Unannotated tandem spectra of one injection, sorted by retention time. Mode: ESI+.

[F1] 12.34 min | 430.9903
strong (>30%): 226.9520
medium (5-30%): 90.9771 95.0859 149.0256 158.9610 165.1508 176.9694 182.8967 228.9631 252.8688 285.1471 294.9300 303.2575 311.2936 331.1720 362.9213 365.0244 389.1829 390.2907 397.7397 429.2368 429.3176

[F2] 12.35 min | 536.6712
strong (>30%): 135.0040 226.9463 265.9617 281.0472 282.3180 284.2921 285.3030 401.9270 453.7880 519.3209 520.5755 533.5495 534.5592
medium (5-30%): 122.0990 155.0312 254.3169 270.3197 368.4042 436.4900 459.4191 521.1772 528.5941

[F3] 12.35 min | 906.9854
strong (>30%): 226.9499 362.9239 702.8473
medium (5-30%): 158.9603 216.9191 219.1432 271.0786 283.2552 294.9362 355.1808 428.9774 430.9145 432.9719 484.2259 494.5693 498.9171 566.8845 634.8717 661.3380 699.9462 903.5746 904.5643

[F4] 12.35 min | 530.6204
strong (>30%): 226.9492
medium (5-30%): 130.9883 147.1152 158.9640 165.0894 175.9412 216.9132 233.1271 262.0089 297.0936 319.1432 361.1646 361.8040 366.1544 393.2090 419.2250 427.1372 430.9331 486.7732 527.2809 527.3414 528.5460

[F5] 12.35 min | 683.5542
strong (>30%): 150.1304 158.9654 189.0814 221.1537 226.9591 248.9574 252.9701 266.9957 284.8549 335.1976 345.2426 362.9213 380.7463 430.8973 457.2679 495.2547 495.3183 496.2621 498.9163 529.3789 613.3391 681.3553

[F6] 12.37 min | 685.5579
strong (>30%): 683.4327
medium (5-30%): 90.9867 129.9861 150.1327 151.1182 177.1337 202.0779 226.9498 265.1816 265.9731 327.0046 331.1701 334.1642 362.9305 407.2810 484.3798 619.3560 640.0721 669.6802 682.5748 683.5292 683.6552

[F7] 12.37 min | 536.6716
strong (>30%): 226.9451 265.9651 281.0517 282.0577 284.2947 299.0606 503.1056 519.1406 520.5875 534.5594
medium (5-30%): 111.1222 147.0671 149.0460 221.0824 252.2746 282.3157 285.2917 300.0646 389.8431 504.1145 533.3770 534.3442

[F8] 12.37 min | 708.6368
strong (>30%): 495.2644 496.2714 551.3297 663.4528
medium (5-30%): 118.0870 158.9628 383.1330 439.2030 440.2026 513.0781 552.3306 553.3550 607.3851 608.3937 643.4545 664.4582 665.4567 705.5290
weak (<5%): 551.0292 553.3279 662.8902 705.3217

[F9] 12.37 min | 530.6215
strong (>30%): 158.9633 226.9505 527.3009 527.4288
medium (5-30%): 90.9753 133.0897 189.0871 195.2212 258.9712 260.9341 276.1541 282.3220 294.9337 308.3065 315.1394 328.6763 353.2040 393.0398 429.2863 443.2469 463.2490 497.3004

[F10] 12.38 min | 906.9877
strong (>30%): 226.9512 362.9243 634.8819 770.8528
medium (5-30%): 129.9909 141.0562 158.9658 184.8915 219.1052 227.9567 245.0975 265.9594 294.9339 352.0868 430.9112 433.3037 498.9023 535.4377 637.8339 702.8641 903.5608 904.5870

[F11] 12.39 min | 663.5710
strong (>30%): 226.9533 362.9263 439.2036 495.2682
medium (5-30%): 109.0325 158.9690 247.2025 252.8791 327.0672 363.1870 363.9268 383.1426 430.9037 440.2087 496.2734 553.3340 607.4059 608.3904 646.6986 651.8905 661.4764 661.6526

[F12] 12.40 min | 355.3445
strong (>30%): 116.1060 135.1174 166.0599 188.0596 217.0833 220.0190 239.1497 243.9844 352.1463 353.2704
medium (5-30%): 191.1777

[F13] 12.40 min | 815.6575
strong (>30%): 150.1281
medium (5-30%): 151.1291 155.0933 158.9630 226.9509 265.9604 362.9276 430.9115 485.2857 683.3635 685.4445
weak (<5%): 121.0897 154.1259 174.0619 208.0528 262.9084 339.0485 441.2925 484.7956 573.3149 744.8917 811.5426

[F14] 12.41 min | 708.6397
strong (>30%): 495.2662 551.3287 663.4539 664.4554
medium (5-30%): 383.1413 439.2029 496.2700 497.2713 552.3319 607.3887 608.3961 665.4590
weak (<5%): 384.1501 440.2045 553.3344

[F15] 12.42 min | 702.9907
strong (>30%): 226.9513 430.9175 495.2667 551.3264 663.4523 701.4038
medium (5-30%): 158.9621 159.0032 265.9585 311.3283 362.9276 365.1875 432.9168 439.1939 469.9314 498.9048 566.8831 607.3881 664.4506 699.4388 699.4823 699.7006

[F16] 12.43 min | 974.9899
strong (>30%): 226.9516 311.2569 315.1055 430.9150 685.4368 686.4354
medium (5-30%): 294.9395 309.1447 312.2564 333.9561 362.9276 442.2997 498.9015 566.8907 687.4285 702.8586 733.4602 770.8505 838.8361 906.8223 907.7592 907.8589

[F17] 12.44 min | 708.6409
strong (>30%): 495.2667 496.2709 551.3302 663.4548 664.4575
medium (5-30%): 383.1429 439.2035 440.2059 552.3314 553.3318 607.3918 608.3930 665.4603
weak (<5%): 226.9500 497.2699 609.4001 666.4648

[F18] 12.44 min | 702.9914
strong (>30%): 226.9508 362.9262 430.9121 439.2081 495.2643 663.4517
medium (5-30%): 147.0738 158.9630 159.9726 266.9690 294.9408 383.1426 468.2801 498.9018 500.9055 551.3294 566.8936 607.3910 634.8730 685.4539 699.4031 701.4049

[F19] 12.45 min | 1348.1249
strong (>30%): 685.4389 686.4380
medium (5-30%): 226.9490 350.8731 430.9173 634.8821 687.4393 1110.7826
weak (<5%): 64.9276 179.1008 362.9366 401.2385 401.9267 437.2042 491.3792 605.9282 631.8605 663.4329 685.6415 939.8096 1052.7773 1311.2307

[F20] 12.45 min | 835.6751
strong (>30%): 173.0779 226.9509
medium (5-30%): 158.9639 174.0805 174.1332 175.0840 176.0859 178.1674 294.9361 362.9236 363.9388 430.9122 473.2752 498.8905 507.3908 566.8860 634.8751 634.9988 685.4319 702.8553 770.8549 808.0407

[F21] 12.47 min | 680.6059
strong (>30%): 495.2667 551.3270 663.4553 664.4597
medium (5-30%): 226.9526 341.0168 362.9221 363.1662 383.1409 384.1398 439.2012 440.2169 441.2079 496.2701 497.2698 552.3289 607.3914 608.3910 613.3431 665.2093 665.4642 678.4988

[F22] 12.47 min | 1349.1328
strong (>30%): 685.4366 686.4419
medium (5-30%): 158.9722 226.9500 229.0909 277.8913 336.9398 430.9104 433.1771 544.9523 566.8826 647.5508 663.8449 685.6664 687.4429 741.8642 869.3240 1017.3248 1066.1887 1099.7797 1144.7183 1324.8672

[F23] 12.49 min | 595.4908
strong (>30%): 224.1034 226.9567 282.3179 362.9290 430.9061 470.2568 525.2893
medium (5-30%): 200.0984 230.0672 253.2502 253.7254 333.1331 353.2687 357.8912 363.9508 454.5030 494.5538 497.2345 515.7552 547.2761 592.3929 593.3749

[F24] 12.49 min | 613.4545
strong (>30%): 163.1079 226.9551 270.9711 294.9417 325.0604 341.8584 362.9246 378.9058 397.2373 406.9407 420.8826 470.3733 477.1773 481.2525 486.9018 543.3962 547.3459 554.8477 610.6813 611.1830 611.8866 611.9224

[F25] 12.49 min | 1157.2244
strong (>30%): 494.5647 495.5705
medium (5-30%): 226.9513 362.9284 383.0809 430.9191 496.5696 497.5730 803.8123 824.3352 852.8683 916.7631 1071.7552
weak (<5%): 244.9596 300.9971 345.0260 379.9212 455.0805 465.2262 532.8722 569.7621 723.0928

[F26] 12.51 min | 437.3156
strong (>30%): 184.8841 232.9791 252.8665 302.9429 304.9684 320.8578 332.8089 370.0754 371.1536 418.2683 434.2888 434.3891 435.2259 435.2845

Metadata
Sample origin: Cyanobacteria
Mass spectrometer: maXis
Study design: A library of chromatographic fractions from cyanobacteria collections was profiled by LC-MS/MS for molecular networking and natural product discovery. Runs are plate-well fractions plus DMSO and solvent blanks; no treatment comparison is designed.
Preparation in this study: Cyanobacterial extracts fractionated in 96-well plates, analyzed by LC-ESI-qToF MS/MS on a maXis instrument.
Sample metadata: method: LC-ESI-qToF MS/MS, maXis
Title: Cyanobacteria
Repository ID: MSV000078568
